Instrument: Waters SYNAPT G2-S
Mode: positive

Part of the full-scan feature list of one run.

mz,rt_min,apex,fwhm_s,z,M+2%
354.167,2.05,4.7e3,22,-,-
293.150,2.05,3.8e3,94,-,-
341.133,2.05,3.4e3,22,-,-
155.070,2.05,2.9e3,27,-,-
325.175,2.05,2.8e3,36,-,-
192.066,2.12,3.7e3,57,-,-
129.069,2.20,5.0e3,56,-,-
115.055,2.20,4.8e3,60,-,-
183.100,2.20,4.5e3,43,-,-
163.075,2.20,4.4e3,30,-,-
315.137,2.26,4.6e3,36,-,-
176.071,2.35,5.0e3,64,-,-
291.133,2.35,3.7e3,47,-,-
141.070,2.35,3.0e3,65,-,-
117.070,2.35,2.8e3,65,-,-
268.120,2.41,4.8e3,43,-,-
128.063,2.41,3.9e3,56,-,-
233.117,2.41,3.7e3,110,-,-
205.122,2.41,3.5e3,115,-,-
260.094,2.41,3.5e3,16,-,-
286.109,2.41,3.4e3,25,-,-
381.151,2.41,3.3e3,42,-,-
230.082,2.41,3.0e3,39,-,-
367.135,2.41,2.6e3,65,-,-
221.116,2.41,2.5e3,101,-,-
266.102,2.50,4.2e3,47,-,-
177.091,2.50,3.7e3,48,-,-
323.107,2.50,2.6e3,34,-,-
356.115,2.56,5.1e3,21,-,-
353.156,2.56,3.5e3,39,-,-
380.178,2.56,3.3e3,26,-,-
231.101,2.56,2.6e3,39,-,-
118.087,2.56,2.5e3,189,-,-
161.096,2.62,4.1e3,60,-,-
225.149,2.62,2.8e3,39,-,-
254.138,2.71,5.0e3,16,-,-
197.060,2.71,3.4e3,30,-,-
221.079,2.77,4.9e3,56,-,-
316.121,2.77,4.6e3,26,-,-
342.098,2.77,4.6e3,48,-,-
